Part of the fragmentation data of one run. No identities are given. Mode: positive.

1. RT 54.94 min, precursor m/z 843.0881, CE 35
417.513  12
639.628  9
815.592  36
824.965  27
828.670  100

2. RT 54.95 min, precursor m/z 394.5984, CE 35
133.096  6
140.816  24
180.012  19
239.004  22
245.216  18
263.037  10
293.976  17
331.101  10
341.163  11
353.005  22
358.407  30
376.085  100
377.380  87

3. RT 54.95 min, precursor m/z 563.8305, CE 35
208.824  17
309.312  23
492.233  87
501.886  27
504.683  34
527.114  34
527.819  15
530.440  14
546.225  100

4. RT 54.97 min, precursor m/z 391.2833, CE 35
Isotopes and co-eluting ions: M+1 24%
124.833  22
148.974  100
150.075  43
167.020  31
168.028  44
203.023  13
278.796  48
279.969  80
332.044  19
343.132  35
350.845  46
357.310  36
374.132  16
374.889  15

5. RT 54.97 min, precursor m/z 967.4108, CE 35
543.105  24
576.313  100
768.787  44
804.890  26
842.551  32
955.838  30

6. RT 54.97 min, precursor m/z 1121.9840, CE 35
646.286  12
777.925  15
790.060  13
878.264  10
879.944  27
889.991  15
970.237  24
990.060  100
991.364  18

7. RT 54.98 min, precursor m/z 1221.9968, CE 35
454.202  9
554.213  8
666.092  12
765.975  10
777.917  16
877.917  16
889.992  8
978.100  10
978.818  12
990.075  55
991.253  8
1070.240  12
1090.210  100
1091.236  9

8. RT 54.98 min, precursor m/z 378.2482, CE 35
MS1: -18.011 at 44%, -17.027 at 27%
123.010  13
139.053  6
157.998  8
166.921  10
217.273  7
223.165  10
233.240  37
289.157  30
310.952  18
322.196  12
329.198  29
351.128  5
360.357  100
361.070  76

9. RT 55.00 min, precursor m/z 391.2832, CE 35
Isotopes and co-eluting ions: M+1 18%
148.930  100
150.001  23
165.049  32
166.900  19
184.006  18
217.174  23
261.833  54
278.843  26
280.069  100
320.298  24
342.897  13
357.110  19
374.230  61
374.841  19

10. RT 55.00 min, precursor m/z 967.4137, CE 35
574.499  22
660.962  13
840.453  24
948.759  100

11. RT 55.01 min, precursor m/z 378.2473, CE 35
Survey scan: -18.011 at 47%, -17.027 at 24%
145.050  29
161.082  14
207.257  30
283.023  14
289.085  31
302.354  16
307.228  11
314.963  36
329.164  29
337.212  11
343.202  17
344.998  14
360.074  60
361.066  100

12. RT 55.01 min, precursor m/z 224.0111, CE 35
182.914  100
207.047  41

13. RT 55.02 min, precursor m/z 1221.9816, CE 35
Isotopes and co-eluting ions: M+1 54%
554.259  6
634.314  6
746.119  10
766.089  24
877.974  22
878.657  6
890.104  22
890.836  7
978.000  40
979.354  8
990.027  63
991.064  9
1090.147  100
1090.999  19

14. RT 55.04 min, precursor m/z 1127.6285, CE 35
312.105  7
623.398  31
1036.314  30
1075.483  100
1081.038  21

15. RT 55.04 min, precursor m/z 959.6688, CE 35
894.645  100

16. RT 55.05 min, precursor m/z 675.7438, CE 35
493.973  19
516.978  8
535.525  8
603.387  34
626.324  100
640.081  25
641.954  24
648.825  20
656.765  53
667.066  19

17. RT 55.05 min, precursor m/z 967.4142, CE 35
372.402  34
845.812  70
931.359  78
933.969  92
954.139  100

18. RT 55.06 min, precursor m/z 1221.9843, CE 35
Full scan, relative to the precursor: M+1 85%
454.264  10
675.368  10
765.977  21
777.968  6
866.072  8
878.114  16
878.930  12
890.137  25
958.094  7
978.142  37
990.147  62
991.696  7
1090.043  100
1090.977  9

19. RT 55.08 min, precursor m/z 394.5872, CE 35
155.196  7
169.003  9
264.310  6
279.300  9
292.998  14
334.333  15
337.268  8
344.955  21
348.157  9
349.139  22
359.179  12
363.037  24
376.321  100
377.220  32

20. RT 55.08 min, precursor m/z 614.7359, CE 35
532.197  26
572.742  58
579.143  100
579.786  54
584.562  89
596.471  43

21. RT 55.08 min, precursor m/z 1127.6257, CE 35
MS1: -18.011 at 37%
1060.463  24
1090.122  100
1109.375  20

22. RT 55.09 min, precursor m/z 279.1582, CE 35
146.958  26
148.951  100
153.101  26
157.168  26
161.115  18
166.963  70
219.220  25
223.003  58
235.106  31
243.291  48
257.967  28
261.081  88
262.087  19
265.247  22

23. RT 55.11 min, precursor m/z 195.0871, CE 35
88.939  7
133.020  18
135.014  4
138.101  100
153.926  18
177.143  9

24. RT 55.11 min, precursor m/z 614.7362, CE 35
369.383  27
537.698  35
556.338  100
556.979  31
567.716  7
596.772  24
605.118  77

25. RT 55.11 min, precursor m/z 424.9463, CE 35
169.134  29
256.907  30
322.143  44
326.987  63
331.088  53
346.074  23
383.900  47
406.203  100
407.326  100

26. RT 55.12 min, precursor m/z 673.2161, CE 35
319.304  100
479.101  12
483.220  29
534.642  13
539.091  21
630.830  27
632.051  38
632.762  34
653.717  36
657.734  95

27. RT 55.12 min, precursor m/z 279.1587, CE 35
148.915  16
158.865  5
167.022  5
197.104  6
204.813  100
221.214  6
243.181  10
261.122  19

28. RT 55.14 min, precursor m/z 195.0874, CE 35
88.946  8
138.073  100
139.088  4
149.090  7
153.935  12
177.061  11

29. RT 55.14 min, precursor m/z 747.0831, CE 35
726.719  100
730.504  7

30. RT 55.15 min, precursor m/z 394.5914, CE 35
123.046  23
138.998  23
188.991  19
260.109  34
327.228  40
331.073  57
334.235  30
336.378  27
337.028  22
337.802  43
344.843  24
348.206  100
376.204  74
377.353  38

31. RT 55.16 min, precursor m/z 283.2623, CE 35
100.952  15
124.848  13
137.080  7
182.968  6
185.133  7
199.198  9
224.787  12
242.058  10
247.183  11
265.089  100

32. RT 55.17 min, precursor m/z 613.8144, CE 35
283.257  37
295.303  33
468.749  39
513.552  28
550.121  51
570.285  15
586.841  40
595.308  100
596.073  76
597.530  35

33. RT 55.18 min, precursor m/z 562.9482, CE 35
283.159  29
335.242  100
393.243  32
414.371  66
427.428  13
434.043  25
480.516  37
506.817  62
514.324  74
515.270  38
516.453  45
517.133  18
526.503  65
544.469  37

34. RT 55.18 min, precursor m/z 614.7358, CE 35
215.068  41
451.689  85
456.060  18
486.223  45
495.304  65
502.066  19
565.151  45
566.234  14
569.232  14
596.308  100
597.616  14

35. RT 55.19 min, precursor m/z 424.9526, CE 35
175.149  47
264.956  31
286.054  22
330.164  52
341.099  52
351.282  38
365.079  100
366.435  30
381.151  33
382.234  24
389.300  24
407.459  47
409.364  33
416.728  54

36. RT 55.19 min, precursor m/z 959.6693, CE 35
884.730  98
917.958  71
930.413  100
938.698  37

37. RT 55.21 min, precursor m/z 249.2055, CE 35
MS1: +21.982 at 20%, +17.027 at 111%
116.935  13
132.857  6
172.962  100
174.861  9
231.124  11

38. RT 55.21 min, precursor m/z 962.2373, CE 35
942.748  100

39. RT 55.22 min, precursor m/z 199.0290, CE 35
69.043  9
71.035  5
83.028  13
83.943  9
92.996  6
94.948  10
97.085  9
111.122  23
120.899  7
124.938  5
140.028  10
157.927  100
166.135  5
181.124  47

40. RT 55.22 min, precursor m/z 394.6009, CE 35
123.052  28
167.099  60
183.072  32
191.070  29
224.992  32
249.126  47
306.104  56
335.218  49
344.895  35
362.788  31
365.697  39
375.834  28
377.100  100
385.193  44

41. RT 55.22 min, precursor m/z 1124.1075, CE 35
780.179  23
792.227  100
1027.979  52

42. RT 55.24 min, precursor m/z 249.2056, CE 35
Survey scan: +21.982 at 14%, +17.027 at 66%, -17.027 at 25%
114.942  17
173.001  100
175.011  14
231.149  7

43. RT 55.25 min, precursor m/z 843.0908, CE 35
458.688  100
528.262  64
649.815  74
717.001  34
827.509  35
834.429  35

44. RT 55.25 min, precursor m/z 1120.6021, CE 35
738.080  6
989.993  100
993.024  11
1111.846  5

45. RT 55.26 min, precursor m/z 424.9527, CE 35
114.011  49
140.939  29
142.044  25
215.207  42
325.112  84
331.266  50
340.766  42
364.945  38
378.919  78
389.060  29
396.330  35
403.304  46
406.252  57
407.240  100

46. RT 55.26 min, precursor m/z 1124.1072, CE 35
780.373  100
947.508  36
1049.599  20

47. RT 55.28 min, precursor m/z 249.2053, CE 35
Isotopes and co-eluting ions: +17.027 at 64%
114.920  61
116.872  9
172.893  100
174.923  19
213.047  7
231.160  12

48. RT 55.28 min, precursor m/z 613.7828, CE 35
267.872  100
427.480  31
464.302  42
549.553  65
558.069  65
558.847  72
567.080  83
568.536  26
571.650  50
596.083  71
596.697  23
604.638  37

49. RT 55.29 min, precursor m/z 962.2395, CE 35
446.204  19
713.275  48
846.498  12
890.196  100
931.473  43
952.447  32

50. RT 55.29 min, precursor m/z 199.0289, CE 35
68.933  9
80.940  11
82.969  23
92.908  7
95.075  10
97.003  21
99.969  8
106.941  12
111.007  18
113.990  7
121.013  13
128.059  12
157.980  100
181.122  41

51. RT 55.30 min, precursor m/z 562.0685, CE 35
357.116  7
367.384  32
369.061  5
441.423  41
467.190  20
477.041  9
487.087  41
499.436  10
525.909  25
545.046  100

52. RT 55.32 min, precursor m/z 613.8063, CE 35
314.076  22
371.076  30
543.218  100
567.217  83
577.440  24
595.986  23
596.618  36

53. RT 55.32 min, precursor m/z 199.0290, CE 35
80.959  10
82.968  17
96.971  31
100.059  7
106.876  15
110.975  10
114.110  6
121.093  11
124.932  5
138.834  10
157.960  100
163.117  16
180.157  8
181.081  58

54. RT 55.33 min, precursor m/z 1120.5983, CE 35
335.179  66
607.621  69
776.438  100
1092.716  68

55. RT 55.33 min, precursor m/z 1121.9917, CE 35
567.096  10
646.795  30
666.043  20
766.198  10
779.135  10
790.078  51
858.076  6
878.066  26
889.975  18
890.968  11
970.271  8
990.090  100
1104.447  11

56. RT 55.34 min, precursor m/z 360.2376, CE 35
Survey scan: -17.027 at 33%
161.086  29
174.879  9
216.958  19
221.116  17
250.868  15
271.313  45
288.335  11
292.853  22
295.969  16
302.216  14
311.150  12
324.910  66
342.209  100
343.307  11

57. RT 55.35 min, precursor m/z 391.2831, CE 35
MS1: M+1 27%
112.858  18
138.965  15
147.060  9
149.046  88
150.038  24
167.193  48
259.912  25
279.986  100
339.292  9
343.384  49
347.316  16
348.092  7
356.682  49
361.389  8

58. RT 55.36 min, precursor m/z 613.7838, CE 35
421.021  40
425.081  54
451.279  58
491.343  65
523.372  100
568.904  69
577.726  74
594.777  48
596.166  30

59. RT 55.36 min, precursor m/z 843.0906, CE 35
703.371  16
774.340  13
780.361  24
799.424  45
805.487  63
806.571  17
810.799  100

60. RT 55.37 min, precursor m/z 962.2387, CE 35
715.759  30
847.874  100
889.768  39
894.183  45
911.236  63

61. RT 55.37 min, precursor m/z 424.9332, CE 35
136.959  10
221.090  10
235.056  15
239.043  15
249.226  14
265.310  14
267.149  14
278.260  19
339.231  23
353.323  23
367.288  20
388.301  20
406.743  78
407.431  100

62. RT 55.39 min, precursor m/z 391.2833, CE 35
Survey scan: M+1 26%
149.033  100
149.960  42
181.122  11
221.229  12
243.092  9
262.010  11
279.895  47
304.961  8
309.073  9
310.186  10
343.190  12
354.955  20
374.455  33
375.287  26

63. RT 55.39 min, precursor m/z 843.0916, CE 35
736.034  41
787.027  31
804.974  100

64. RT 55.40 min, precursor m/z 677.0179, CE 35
469.246  24
563.165  28
587.414  50
623.365  59
630.368  46
649.241  46
658.434  100

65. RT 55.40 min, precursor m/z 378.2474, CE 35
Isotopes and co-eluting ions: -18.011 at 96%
140.035  20
145.092  68
153.076  28
199.836  32
207.204  26
237.285  20
311.089  21
315.259  49
343.097  92
347.259  100
360.929  40

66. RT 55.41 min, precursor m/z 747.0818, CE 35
445.148  25
621.685  9
667.055  28
685.033  100
693.243  21
702.216  29
702.918  19
710.944  19
723.089  33
730.395  33

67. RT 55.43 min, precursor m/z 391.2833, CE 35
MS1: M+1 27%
149.020  100
149.998  31
166.960  45
167.915  9
174.876  13
260.785  21
278.811  27
279.774  76
304.292  11
343.264  21
351.210  20
356.139  14
357.187  19
374.376  19

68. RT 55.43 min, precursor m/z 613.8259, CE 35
213.870  12
429.380  29
552.448  13
567.615  16
577.227  21
580.063  16
584.695  17
594.781  100
595.407  92
596.255  48

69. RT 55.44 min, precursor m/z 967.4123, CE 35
477.179  63
619.234  28
905.585  100
909.391  28

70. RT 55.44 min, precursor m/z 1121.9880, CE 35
574.960  4
645.888  5
757.869  5
766.119  10
778.205  20
779.123  12
790.158  14
858.208  5
878.122  42
878.973  6
890.095  26
969.899  6
990.121  100
1055.274  11

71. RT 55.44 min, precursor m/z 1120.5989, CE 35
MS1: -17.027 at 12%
474.492  16
562.909  28
731.338  15
878.236  100
889.956  21
990.070  62
1048.713  14
1052.546  44
1090.181  25
1098.413  90

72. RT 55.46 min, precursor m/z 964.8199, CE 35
351.040  23
714.336  100
785.776  14
903.615  42
920.065  18
921.567  43
947.195  83
950.139  42

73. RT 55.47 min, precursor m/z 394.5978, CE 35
166.017  15
247.241  14
291.008  23
296.747  18
307.297  13
319.395  15
326.920  23
335.283  32
338.826  16
345.067  20
358.360  14
359.092  28
376.282  37
377.439  100

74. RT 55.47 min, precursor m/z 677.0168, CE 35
269.041  17
458.303  14
564.858  100
568.501  19
604.154  49
625.986  21
636.057  31
640.523  13
658.417  7

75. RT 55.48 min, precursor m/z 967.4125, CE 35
871.396  100
892.627  86

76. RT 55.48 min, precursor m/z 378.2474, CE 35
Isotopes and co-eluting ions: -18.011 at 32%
241.226  13
279.272  13
288.300  18
289.288  12
291.254  14
311.300  28
318.840  22
329.058  25
342.342  36
348.267  13
350.232  12
359.976  47
361.020  100
369.261  13

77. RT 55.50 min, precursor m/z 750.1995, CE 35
349.045  100
610.400  25
615.893  38
623.333  48
672.492  14
703.527  39
713.499  37
740.946  51

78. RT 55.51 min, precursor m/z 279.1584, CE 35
148.955  8
201.067  4
204.853  100
243.224  4
261.156  16
261.773  4

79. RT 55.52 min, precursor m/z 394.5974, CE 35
120.916  43
133.082  33
139.083  36
190.797  50
228.799  69
237.050  37
249.033  94
271.009  100
320.294  32
335.674  38
345.031  37
358.195  81
358.933  89
376.436  39

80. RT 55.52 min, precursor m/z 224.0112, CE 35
182.989  100
207.093  13

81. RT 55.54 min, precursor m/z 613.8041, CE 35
339.664  43
402.242  36
544.869  36
555.137  49
557.841  52
577.993  36
594.069  100
595.220  40
596.195  69

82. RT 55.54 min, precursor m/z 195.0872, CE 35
88.995  5
137.915  100
151.172  5
153.941  8
177.059  12

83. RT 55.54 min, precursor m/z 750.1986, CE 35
667.939  36
732.083  100

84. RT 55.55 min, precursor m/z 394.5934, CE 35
139.055  26
247.115  45
259.874  24
270.982  32
300.202  32
315.127  54
327.392  45
332.358  30
339.151  40
343.064  80
352.211  85
358.923  30
364.012  39
377.448  100

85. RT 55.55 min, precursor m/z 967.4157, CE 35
939.734  100

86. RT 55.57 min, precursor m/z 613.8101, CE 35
310.241  69
324.291  53
415.229  36
462.679  44
471.393  18
504.256  44
525.135  25
534.537  10
575.026  40
577.694  25
591.807  16
594.930  100
596.377  20
597.307  59

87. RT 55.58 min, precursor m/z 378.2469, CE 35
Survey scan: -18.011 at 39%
145.058  51
163.109  37
192.109  30
209.021  22
215.810  26
216.982  35
231.075  19
279.306  44
291.233  26
304.362  31
339.987  19
343.244  100
360.137  56
360.990  34

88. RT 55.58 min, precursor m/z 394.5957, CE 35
244.294  13
249.254  15
281.273  19
282.238  19
295.228  32
307.179  20
316.833  24
320.184  17
325.374  12
335.270  24
353.076  49
358.734  12
376.682  59
377.365  100

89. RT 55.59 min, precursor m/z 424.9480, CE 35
251.153  14
284.278  27
296.252  44
325.347  29
327.754  17
345.227  21
357.267  35
361.254  10
368.139  8
379.449  28
381.312  22
383.825  12
406.186  42
407.232  100

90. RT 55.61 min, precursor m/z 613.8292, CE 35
283.227  19
330.980  25
355.951  18
386.279  20
438.048  19
552.421  44
560.720  36
562.536  38
566.731  11
567.438  14
578.823  48
595.105  37
596.226  13
604.993  100

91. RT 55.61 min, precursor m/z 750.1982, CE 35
345.776  24
713.949  100
714.763  45
731.664  67
733.193  76

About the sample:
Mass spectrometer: LTQ-FT (Thermo Fisher Scientific)
Sample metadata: a blank or control run
Title: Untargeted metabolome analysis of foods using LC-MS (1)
